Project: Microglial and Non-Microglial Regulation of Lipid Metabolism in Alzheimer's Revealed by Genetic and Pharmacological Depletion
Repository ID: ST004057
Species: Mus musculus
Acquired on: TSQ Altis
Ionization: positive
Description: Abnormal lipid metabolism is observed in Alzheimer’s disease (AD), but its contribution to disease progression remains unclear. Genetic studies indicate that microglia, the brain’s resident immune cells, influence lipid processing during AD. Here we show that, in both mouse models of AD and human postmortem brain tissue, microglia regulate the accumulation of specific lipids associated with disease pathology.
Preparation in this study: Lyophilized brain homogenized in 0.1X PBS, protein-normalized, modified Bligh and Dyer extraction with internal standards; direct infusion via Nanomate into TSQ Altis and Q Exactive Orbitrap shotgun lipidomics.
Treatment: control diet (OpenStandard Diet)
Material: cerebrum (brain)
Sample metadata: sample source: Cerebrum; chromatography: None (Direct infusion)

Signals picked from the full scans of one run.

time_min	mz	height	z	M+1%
6.15	717.8	2.4e5	-	-
6.15	829.1	2.4e5	-	-
6.15	957.6	2.3e5	-	-
6.15	913.2	2.2e5	-	-
6.16	779.9	4.9e5	-	-
6.16	837.2	2.9e5	-	-
6.16	876.3	2.2e5	-	-
6.16	965.1	2.2e5	-	-
6.16	641.7	2.2e5	-	-
6.16	925.2	2.1e5	-	-
6.17	846.5	3.9e5	-	-
6.17	887.1	2.3e5	-	-
6.17	989.6	2.1e5	-	-
6.17	663.6	2.0e5	-	-
6.19	778.1	5.6e5	-	-
6.19	732.8	2.9e5	-	-
6.19	898.1	2.4e5	-	-
6.19	873.6	2.3e5	-	-
6.19	933.0	2.2e5	-	-
6.19	633.7	2.2e5	-	-
6.19	635.6	2.1e5	-	-
6.20	832.4	4.9e5	-	-
6.20	746.8	3.8e5	-	-
6.20	700.1	2.9e5	-	-
6.20	701.4	2.4e5	-	-
6.20	744.1	2.3e5	-	-
6.20	786.0	2.2e5	-	-
6.20	603.2	2.2e5	-	-
6.20	929.3	2.1e5	-	-
6.20	647.0	2.1e5	-	-
6.21	707.6	3.1e5	-	-
6.21	852.2	2.8e5	-	-
6.21	866.6	2.5e5	-	-
6.21	704.1	2.4e5	-	-
6.21	600.9	2.3e5	-	-
6.21	893.7	2.3e5	-	-
6.21	690.7	2.3e5	-	-
6.21	828.1	2.1e5	-	-
6.21	911.3	2.1e5	-	-
6.23	615.4	2.9e5	-	-
6.23	868.1	2.5e5	-	-
6.23	937.6	2.5e5	-	-
6.23	665.1	2.3e5	-	-
6.23	919.0	2.2e5	-	-
6.23	903.8	2.2e5	-	-
6.23	981.0	2.1e5	-	-
6.23	719.1	2.1e5	-	-
6.23	962.7	2.1e5	-	-
6.24	860.6	3.0e5	-	-
6.24	675.3	3.0e5	-	-
6.24	646.6	2.3e5	-	-
6.25	780.6	1.3e6	-	-
6.25	899.4	3.1e5	-	-
6.25	732.4	2.6e5	-	-
6.25	647.5	2.3e5	-	-
6.25	878.2	2.1e5	1	86
6.27	716.6	2.2e5	-	-
6.27	932.1	2.2e5	-	-
6.27	885.8	2.1e5	-	-
6.27	636.4	2.1e5	-	-
6.27	651.1	2.0e5	-	-
6.28	708.5	3.5e5	1	64
6.28	826.2	3.0e5	-	-
6.28	874.5	2.5e5	-	-
6.28	880.7	2.5e5	-	-
6.28	968.7	2.4e5	-	-
6.28	601.6	2.3e5	-	-
6.28	729.5	2.2e5	-	-
6.28	659.3	2.1e5	-	-
6.29	878.5	2.6e5	-	-
6.29	720.0	2.3e5	-	-
6.29	827.5	2.3e5	-	-
6.29	622.9	2.1e5	-	-
6.29	614.5	2.1e5	-	-
6.29	632.9	2.1e5	-	-
6.31	619.4	2.7e5	-	-
6.31	712.5	2.4e5	-	-
6.31	620.5	2.1e5	-	-
6.32	971.2	2.5e5	-	-
6.32	727.3	2.5e5	-	-
6.32	942.8	2.2e5	-	-
6.32	996.8	2.1e5	-	-
6.33	668.1	2.4e5	-	-
6.33	997.6	2.2e5	-	-
6.35	721.9	2.6e5	-	-
6.35	823.1	2.6e5	-	-
6.35	918.4	2.3e5	-	-
6.35	909.4	2.2e5	-	-
6.35	933.5	2.1e5	-	-
6.35	890.5	2.1e5	-	-
6.35	881.9	2.1e5	-	-
6.35	875.8	2.1e5	-	-
6.36	871.5	2.4e5	1	78
6.36	930.2	2.2e5	-	-
6.36	634.0	2.1e5	-	-
6.36	932.2	2.0e5	1	83
6.36	660.8	2.0e5	-	-
6.37	748.9	3.8e5	-	-
6.37	824.1	2.8e5	-	-
6.37	691.4	2.5e5	-	-
6.37	877.2	2.3e5	-	-
6.37	607.1	2.1e5	-	-
6.39	746.0	3.1e5	-	-
6.39	633.3	2.6e5	-	-
6.39	638.5	2.3e5	-	-
6.39	708.1	2.3e5	-	-
6.40	723.3	4.4e5	-	-
6.40	645.2	2.6e5	-	-
6.40	655.5	2.5e5	-	-
6.40	868.5	2.3e5	-	-
6.40	975.7	2.1e5	-	-
6.40	985.7	2.1e5	-	-
6.41	749.9	3.0e5	-	-
6.41	731.0	2.7e5	-	-
6.41	827.3	2.5e5	-	-
6.41	855.9	2.5e5	-	-
6.41	969.7	2.1e5	-	-
6.41	630.5	2.1e5	-	-
6.41	910.0	2.1e5	-	-
6.43	674.6	3.4e5	1	63
6.43	744.7	2.8e5	-	-
6.43	629.1	2.7e5	-	-
6.43	894.1	2.4e5	-	-
6.43	895.1	2.4e5	-	-
6.43	905.6	2.3e5	-	-
6.43	987.1	2.2e5	-	-
6.43	993.3	2.1e5	-	-
6.44	705.5	2.5e5	-	-
6.44	677.9	2.2e5	-	-
6.44	970.6	2.2e5	-	-
6.44	953.3	2.1e5	-	-
6.45	746.3	3.7e5	-	-
6.45	710.2	3.4e5	-	-
6.45	872.6	2.7e5	-	-
6.45	707.2	2.4e5	-	-
6.45	904.6	2.2e5	-	-
6.45	994.7	2.2e5	-	-
6.45	635.1	2.2e5	-	-
6.47	732.0	2.8e5	-	-
6.47	949.6	2.5e5	1	67
6.47	658.4	2.2e5	-	-
6.47	727.3	2.1e5	-	-
6.47	643.0	2.1e5	-	-
6.48	910.2	2.1e5	-	-
6.48	605.2	2.1e5	-	-
6.49	672.8	2.9e5	-	-
6.49	897.3	2.7e5	-	-
6.49	622.6	2.6e5	-	-
6.49	861.7	2.5e5	-	-
6.49	912.8	2.5e5	-	-
6.49	653.8	2.3e5	-	-
6.49	619.0	2.2e5	-	-
6.49	745.1	2.2e5	-	-
6.49	717.7	2.1e5	-	-
6.51	920.8	2.7e5	-	-
6.51	646.9	2.5e5	-	-
6.51	958.7	2.5e5	-	-
6.51	918.1	2.3e5	-	-
6.51	922.9	2.2e5	-	-
6.51	649.5	2.1e5	-	-
6.51	981.1	2.0e5	-	-
6.52	864.5	3.0e5	-	-
6.52	913.3	2.5e5	-	-
6.52	717.0	2.2e5	-	-
6.52	929.1	2.2e5	-	-
6.52	636.7	2.1e5	-	-
6.52	873.2	2.1e5	-	-
6.52	606.7	2.0e5	-	-
6.53	778.9	4.6e5	-	-
6.53	894.6	2.5e5	-	-
6.53	876.7	2.5e5	-	-
6.55	819.8	2.8e5	-	-
6.55	706.1	2.5e5	-	-
6.55	686.6	2.1e5	-	-
6.56	922.2	2.3e5	-	-
6.56	667.5	2.3e5	-	-
6.56	619.6	2.1e5	-	-
6.57	858.9	2.7e5	-	-
6.57	988.5	2.2e5	-	-
6.57	932.9	2.2e5	-	-
6.57	715.5	2.1e5	-	-
6.59	732.7	3.6e5	-	-
6.59	691.1	2.4e5	-	-
6.59	730.3	2.3e5	-	-
6.59	949.2	2.1e5	-	-
6.60	653.0	2.6e5	-	-
6.60	630.8	2.6e5	-	-
6.60	635.4	2.2e5	-	-
6.60	874.5	2.1e5	-	-
6.60	725.9	2.1e5	-	-
6.60	936.3	2.1e5	-	-
6.61	762.9	4.0e5	-	-
6.61	727.7	2.6e5	-	-
6.63	787.7	4.7e5	-	-
6.63	871.3	2.4e5	-	-
6.64	810.8	4.1e5	-	-
6.64	922.5	2.5e5	-	-
6.64	718.6	2.5e5	-	-
6.64	651.7	2.4e5	-	-
6.64	866.7	2.1e5	-	-
6.65	697.6	2.4e5	-	-
6.65	733.8	2.2e5	-	-
6.67	704.4	3.1e5	-	-
6.67	880.9	2.5e5	-	-
6.67	951.8	2.3e5	-	-
6.67	702.9	2.2e5	-	-
6.67	940.6	2.2e5	-	-
6.68	846.6	3.3e5	-	-
6.68	669.1	2.4e5	-	-
6.68	912.9	2.1e5	-	-
6.68	641.4	2.1e5	-	-
6.69	851.9	2.4e5	-	-
6.69	611.3	2.1e5	-	-
6.71	745.6	2.9e5	-	-
6.71	632.5	2.8e5	-	-
6.71	945.1	2.6e5	-	-
6.71	633.7	2.5e5	-	-
6.71	889.8	2.5e5	-	-
6.72	856.9	2.8e5	-	-
6.72	678.3	2.3e5	-	-
6.72	846.1	2.3e5	-	-
6.73	677.5	2.5e5	-	-
6.75	752.4	6.1e5	-	-
6.75	777.9	3.8e5	-	-
6.75	830.2	2.3e5	-	-
6.75	712.8	2.2e5	-	-
6.75	700.1	2.2e5	-	-
6.75	619.4	2.2e5	-	-
6.75	951.2	2.1e5	-	-
6.75	918.6	2.1e5	-	-
6.76	717.3	2.3e5	-	-
6.76	885.8	2.3e5	-	-
6.76	928.4	2.3e5	-	-
6.76	628.5	2.1e5	-	-
6.77	852.8	2.4e5	-	-
6.77	861.3	2.2e5	-	-
6.77	917.6	2.1e5	-	-
6.79	672.8	2.7e5	-	-
6.79	911.9	2.1e5	-	-
6.80	689.7	2.1e5	-	-
6.81	729.9	2.5e5	-	-
6.81	943.1	2.4e5	-	-
6.81	890.2	2.1e5	-	-
6.83	711.9	2.2e5	-	-
6.84	860.0	2.3e5	-	-
6.85	653.1	2.9e5	-	-
6.85	884.8	2.7e5	-	-
6.87	710.4	3.2e5	-	-
6.87	866.2	2.5e5	-	-
6.87	878.1	2.4e5	-	-
6.87	635.9	2.1e5	-	-
6.88	773.7	3.1e5	-	-
6.88	827.9	2.6e5	-	-
6.89	827.4	2.7e5	-	-
6.89	663.2	2.6e5	-	-
6.89	721.0	2.4e5	-	-
6.89	914.2	2.1e5	-	-
6.92	837.3	2.6e5	-	-
6.93	675.0	2.9e5	-	-
6.95	666.7	2.1e5	-	-
